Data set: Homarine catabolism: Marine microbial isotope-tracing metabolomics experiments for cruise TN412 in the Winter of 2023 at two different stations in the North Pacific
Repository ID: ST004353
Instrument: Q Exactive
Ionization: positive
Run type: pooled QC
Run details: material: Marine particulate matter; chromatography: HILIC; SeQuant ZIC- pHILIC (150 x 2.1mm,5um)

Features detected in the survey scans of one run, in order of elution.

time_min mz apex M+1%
15.07 827.945 5.4e4 -
15.07 219.978 3.6e4 -
15.07 599.955 3.4e4 -
15.08 102.034 1.2e5 -
15.08 113.108 8.4e4 -
15.08 384.920 3.0e4 -
15.08 220.024 3.0e4 -
15.10 223.005 1.3e5 -
15.10 251.985 6.1e4 -
15.10 269.926 5.7e4 -
15.10 284.295 5.6e4 -
15.10 178.997 3.3e4 -
15.10 495.870 3.0e4 -
15.12 585.875 6.2e4 -
15.12 825.468 5.6e4 -
15.12 257.267 3.7e4 -
15.13 161.970 8.7e4 -
15.13 139.988 3.4e4 -
15.15 95.050 1.3e5 -
15.15 107.071 4.9e4 -
15.15 161.096 4.2e4 -
15.16 241.003 4.9e4 -
15.16 91.030 3.4e4 -
15.18 180.982 3.3e4 -
15.18 130.159 3.3e4 -
15.20 236.985 1.9e5 -
15.20 256.263 1.6e5 -
15.20 102.034 7.3e4 -
15.21 91.543 5.5e4 -
15.23 195.959 1.2e5 -
15.23 83.536 4.9e4 -
15.23 652.978 3.4e4 -
15.24 164.128 4.1e4 -
15.26 471.882 3.2e4 -
15.27 222.008 1.0e5 -
15.29 136.062 4.7e4 -
15.30 251.991 1.5e5 -
15.30 277.199 9.5e4 -
15.30 266.977 3.0e4 -
15.35 95.050 1.4e5 -
15.35 112.051 3.8e4 -
15.37 216.095 5.4e4 -
15.37 702.865 3.5e4 -
15.37 96.056 3.0e4 -
15.38 309.041 2.2e5 -
15.38 89.035 3.1e4 -
15.40 396.914 8.7e4 -
15.40 312.040 4.1e4 -
15.40 257.932 3.9e4 -
15.40 499.824 3.0e4 -
15.43 75.056 2.9e5 -
15.43 190.107 6.4e4 -
15.45 475.837 6.0e4 -
15.45 322.946 5.7e4 -
15.45 77.039 4.2e4 -
15.45 297.897 4.0e4 -
15.45 442.883 3.7e4 -
15.45 384.934 3.5e4 -
15.46 401.869 5.6e4 -
15.46 201.963 5.6e4 -
15.46 299.930 5.0e4 -
15.46 225.980 3.6e4 -
15.48 281.920 6.0e4 -
15.49 262.888 7.7e4 -
15.51 82.538 2.2e5 -
15.51 303.902 6.2e4 -
15.51 226.976 4.0e4 -
15.53 224.979 2.2e5 -
15.53 94.546 7.6e4 -
15.54 125.020 5.0e4 -
15.54 284.004 3.5e4 -
15.56 60.058 5.0e4 -
15.57 195.025 1.5e5 14
15.57 95.050 1.2e5 -
15.57 199.930 3.2e4 -
15.59 258.955 4.4e4 -
15.59 268.993 3.1e4 -
15.60 122.006 2.2e5 -
15.60 217.007 5.0e4 -
15.60 242.977 4.3e4 -
15.62 348.967 3.8e4 -
15.67 203.150 7.0e4 -
15.70 112.051 3.2e4 -
15.72 140.004 7.0e4 -
15.72 241.943 5.9e4 -
15.73 164.920 7.8e4 -
15.75 105.045 3.1e4 -
15.76 257.920 4.8e4 -
15.78 95.050 1.3e5 -
15.78 223.945 1.2e5 14
15.78 240.957 3.9e4 -
15.78 215.164 3.5e4 -
15.80 140.004 7.9e4 -
15.80 77.039 4.5e4 -
15.80 259.954 3.0e4 -
15.81 75.056 2.5e5 -
15.81 128.954 1.5e5 -
15.81 135.102 4.3e4 -
15.84 62.061 2.8e5 -
15.86 85.077 1.2e5 -
15.86 222.911 8.4e4 -
15.86 73.532 4.4e4 -
15.86 281.935 4.1e4 -
15.88 125.020 3.9e4 -
15.89 256.887 3.7e4 -
15.89 83.018 3.4e4 -
15.91 101.071 1.4e5 -
15.91 102.022 1.3e5 -
15.91 73.077 1.2e5 -
15.91 112.087 8.0e4 -
15.91 136.087 4.7e4 -
15.91 240.909 4.6e4 -
15.91 102.067 3.5e4 -
15.91 134.071 3.2e4 -
15.92 128.954 2.1e5 -
15.92 282.969 6.0e4 -
15.92 280.901 3.6e4 -
16.00 180.044 1.3e5 -
16.00 94.546 9.9e4 -
16.00 95.024 4.2e4 -
16.00 163.033 4.1e4 -
16.07 62.061 2.8e5 -
16.07 95.050 1.3e5 -
16.08 112.051 4.6e4 -
16.11 62.061 2.9e5 -
16.11 60.058 5.2e4 -
16.13 96.081 5.9e4 -
16.13 288.924 3.0e4 -
16.19 62.061 2.9e5 -
16.19 308.091 4.3e4 -
16.23 94.547 5.6e4 -
16.23 234.077 4.7e4 -
16.23 188.942 3.3e4 -
16.30 128.954 2.2e5 -
16.30 186.944 1.6e5 -
16.30 80.050 1.1e5 -
16.30 62.982 8.1e4 -
16.30 137.984 7.3e4 -
16.30 96.056 4.6e4 -
16.30 112.051 3.6e4 -
16.30 165.051 3.4e4 -
16.32 60.064 1.7e5 -
16.32 112.062 1.4e5 -
16.32 96.045 4.1e4 -
16.33 123.055 4.0e4 -
16.35 74.061 2.0e5 -
16.37 60.045 1.9e5 -
16.37 60.058 5.3e4 -
16.37 77.039 4.4e4 -
16.37 123.067 3.8e4 -
16.41 244.934 8.5e4 -
16.41 103.087 8.2e4 -
16.45 97.040 5.3e4 -
16.46 95.050 1.6e5 -
16.46 324.077 3.0e4 -
16.48 178.963 6.5e4 -
16.48 77.039 4.9e4 -
16.49 86.097 6.3e4 -
16.49 96.081 4.5e4 -
16.51 88.076 2.6e5 -
16.54 119.090 2.9e4 -
16.55 102.034 7.9e4 -
16.55 112.051 3.9e4 -
16.59 189.160 2.3e5 15
16.59 124.004 7.3e4 -
16.60 120.972 1.8e5 -
16.60 95.050 1.6e5 -
16.60 260.912 6.3e4 -
16.62 94.546 7.5e4 -
16.63 82.538 2.5e5 -
16.63 60.058 4.2e4 -
16.67 116.071 6.0e4 -
16.73 133.097 7.6e4 -
16.73 60.058 4.8e4 -
16.76 220.920 1.1e5 -
16.79 94.546 8.0e4 -
16.79 246.932 3.3e4 -
16.79 165.113 3.0e4 -
16.82 74.061 1.9e5 -
16.82 137.984 6.9e4 -
16.87 62.061 2.3e5 -
16.88 272.970 6.6e4 -
16.88 132.102 3.2e4 -
16.90 77.039 4.4e4 -
16.91 302.925 4.6e4 -
16.93 112.051 4.0e4 -
16.96 95.050 1.5e5 10
16.96 162.929 7.4e4 -
16.98 82.538 2.2e5 -
17.02 202.922 6.1e4 -
17.05 74.061 2.1e5 -
17.05 136.950 3.7e4 -
17.12 92.037 2.7e5 -
17.12 102.022 1.6e5 -
17.12 60.058 5.4e4 -
17.13 95.050 1.6e5 -
17.15 60.064 1.5e5 -
17.15 125.082 8.3e4 -
17.15 284.927 4.8e4 -
17.15 122.970 3.7e4 -
